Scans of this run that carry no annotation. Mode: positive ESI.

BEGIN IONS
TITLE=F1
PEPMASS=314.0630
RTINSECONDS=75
94.9776 8
97.0258 7
97.0336 22
98.0570 6
99.1047 6
100.1144 8
107.0547 6
115.0440 10
119.0422 6
136.0623 100
137.0659 9
138.0156 6
138.0330 6
144.0694 11
145.0643 6
154.0469 7
164.0543 8
165.0643 7
END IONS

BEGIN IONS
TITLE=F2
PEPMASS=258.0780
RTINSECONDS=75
70.0603 7
72.0448 16
84.0887 7
100.0210 18
102.0541 11
111.0819 12
114.0678 23
114.0914 21
114.1016 9
138.0583 7
138.1111 8
140.0814 10
148.1010 7
152.0081 7
160.0724 100
160.0863 14
178.1333 7
213.1238 8
END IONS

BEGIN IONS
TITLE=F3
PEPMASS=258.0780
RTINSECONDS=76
72.0462 10
82.0647 12
96.0776 10
99.0476 10
99.1009 12
100.0215 23
100.0286 9
101.1181 12
114.0669 47
114.0934 69
115.0583 12
117.0703 11
120.0872 9
136.0904 10
143.0820 10
160.0710 100
214.0766 10
241.0973 17
END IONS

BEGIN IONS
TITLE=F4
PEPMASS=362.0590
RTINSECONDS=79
71.0484 7
83.0866 7
98.9902 15
114.9542 9
118.0944 13
136.0630 100
137.0661 19
144.0086 7
144.0660 7
157.9911 7
162.0923 7
201.1273 7
216.1372 7
223.0847 7
227.1086 9
270.1111 11
298.9220 11
314.0822 11
END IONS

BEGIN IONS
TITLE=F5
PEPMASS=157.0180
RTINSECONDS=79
51.0252 32
83.0094 5
83.0716 5
95.0847 7
96.0421 5
97.0646 10
98.0369 6
111.0445 100
122.0994 7
END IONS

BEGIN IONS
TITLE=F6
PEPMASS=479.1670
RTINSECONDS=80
138.0539 100
145.0905 8
168.0620 11
168.0714 19
186.0758 57
204.0892 23
220.0401 8
238.0262 7
246.0360 11
272.1088 7
300.1569 13
315.0950 9
318.1848 20
320.1047 7
363.8929 16
387.9129 8
393.2012 10
398.0552 11
END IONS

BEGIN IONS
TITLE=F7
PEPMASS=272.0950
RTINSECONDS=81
83.0579 3
98.0849 3
100.0776 2
108.0564 9
109.0377 4
109.0670 3
112.0766 3
122.0948 3
123.0142 3
126.0662 100
126.0747 26
127.0723 10
140.0703 6
155.1054 2
164.0308 3
220.1011 2
262.1074 2
END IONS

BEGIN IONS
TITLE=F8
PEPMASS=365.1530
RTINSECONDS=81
84.0711 2
99.0939 2
143.0793 54
143.0875 39
144.0854 4
147.0811 15
147.0933 4
171.0770 100
172.0731 3
172.0803 3
177.0281 3
231.0959 2
347.1840 5
348.1729 2
END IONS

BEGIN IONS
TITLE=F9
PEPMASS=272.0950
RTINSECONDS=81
93.0456 8
96.0850 6
101.0637 12
102.0520 4
106.0705 4
108.0545 9
109.0416 19
118.0856 5
123.0910 4
126.0665 100
127.0704 4
132.0651 4
135.0783 6
156.1474 5
164.0723 6
211.0477 5
219.0758 8
224.0532 5
END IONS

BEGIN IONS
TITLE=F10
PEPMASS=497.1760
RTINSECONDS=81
82.0703 12
100.1140 9
126.0534 32
126.0595 22
138.0526 100
138.0622 60
139.0592 8
144.0726 7
168.0670 44
179.9896 6
186.0795 52
187.1126 8
204.0841 32
204.0937 29
205.0988 5
304.9209 8
364.9594 6
425.1696 9
END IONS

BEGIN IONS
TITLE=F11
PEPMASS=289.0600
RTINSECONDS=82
80.0571 8
95.0640 12
98.0686 7
100.1136 19
127.0389 100
127.0508 18
127.0605 7
128.0442 6
128.0777 5
129.1061 5
134.9174 5
147.0247 5
154.0442 19
154.0892 5
173.0869 6
188.0547 5
189.0984 5
230.0533 6
END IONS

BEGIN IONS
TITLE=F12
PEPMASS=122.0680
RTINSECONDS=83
77.0382 73
79.0490 25
79.0557 26
81.0434 12
106.0655 100
107.0766 35
108.0659 14
120.0804 15
END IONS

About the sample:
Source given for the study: cover crops
Study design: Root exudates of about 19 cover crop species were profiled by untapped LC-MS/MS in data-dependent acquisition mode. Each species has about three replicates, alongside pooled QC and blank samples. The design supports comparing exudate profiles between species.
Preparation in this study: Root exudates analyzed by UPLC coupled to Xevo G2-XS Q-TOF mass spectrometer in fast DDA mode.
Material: root exudate
Study: CoverCrop RootExudates LCMS/MS DDA
Accession: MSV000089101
